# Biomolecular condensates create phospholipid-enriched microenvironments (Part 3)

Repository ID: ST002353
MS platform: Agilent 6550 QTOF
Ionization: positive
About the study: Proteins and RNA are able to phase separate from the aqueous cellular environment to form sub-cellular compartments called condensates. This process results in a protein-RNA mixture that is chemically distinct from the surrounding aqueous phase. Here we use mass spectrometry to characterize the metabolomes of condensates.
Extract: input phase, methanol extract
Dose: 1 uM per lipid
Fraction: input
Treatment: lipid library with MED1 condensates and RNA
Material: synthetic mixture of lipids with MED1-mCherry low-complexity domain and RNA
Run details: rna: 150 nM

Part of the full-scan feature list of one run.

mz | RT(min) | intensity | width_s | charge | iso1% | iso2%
411.359 | 8.99 | 9.2e3 | 29 | - | - | -
376.993 | 8.99 | 8.6e3 | 8 | - | - | -
331.223 | 8.99 | 5.6e3 | 43 | - | - | -
358.287 | 8.99 | 5.3e3 | 23 | - | - | -
649.100 | 8.99 | 4.7e3 | 4 | - | - | -
732.996 | 8.99 | 4.4e3 | 4 | - | - | -
236.201 | 8.99 | 4.4e3 | 16 | - | - | -
216.123 | 9.01 | 4.0e4 | 11 | 1 | 14 | -
120.065 | 9.01 | 2.7e4 | 10 | - | - | -
364.099 | 9.01 | 1.3e4 | 8 | - | - | -
379.250 | 9.01 | 8.4e3 | 21 | - | - | -
199.135 | 9.01 | 7.6e3 | 66 | - | - | -
252.127 | 9.01 | 7.1e3 | 20 | - | - | -
203.148 | 9.01 | 6.3e3 | 49 | - | - | -
86.060 | 9.01 | 5.7e3 | 35 | - | - | -
262.251 | 9.01 | 5.3e3 | 41 | - | - | -
153.063 | 9.01 | 5.2e3 | 31 | - | - | -
368.096 | 9.01 | 4.9e3 | 24 | - | - | -
401.335 | 9.01 | 4.8e3 | 40 | - | - | -
356.248 | 9.01 | 4.5e3 | 12 | - | - | -
371.289 | 9.02 | 1.9e4 | 68 | - | - | -
235.170 | 9.02 | 1.8e4 | 94 | - | - | -
299.231 | 9.02 | 1.7e4 | 96 | - | - | -
154.086 | 9.02 | 1.5e4 | 89 | - | - | -
399.249 | 9.02 | 1.2e4 | 63 | - | - | -
253.044 | 9.02 | 9.7e3 | 7 | - | - | -
259.198 | 9.02 | 9.3e3 | 22 | - | - | -
385.339 | 9.02 | 8.5e3 | 50 | - | - | -
155.974 | 9.02 | 7.8e3 | 25 | - | - | -
399.355 | 9.02 | 7.8e3 | 22 | - | - | -
425.372 | 9.02 | 7.2e3 | 21 | - | - | -
374.363 | 9.02 | 6.6e3 | 9 | - | - | -
213.088 | 9.02 | 5.9e3 | 5 | - | - | -
407.189 | 9.02 | 5.7e3 | 5 | - | - | -
72.044 | 9.02 | 5.4e3 | 26 | - | - | -
250.222 | 9.02 | 5.3e3 | 33 | - | - | -
342.293 | 9.02 | 5.2e3 | 20 | - | - | -
384.335 | 9.02 | 4.8e3 | 7 | - | - | -
133.069 | 9.02 | 4.1e3 | 10 | - | - | -
118.050 | 9.04 | 2.7e4 | 29 | - | - | -
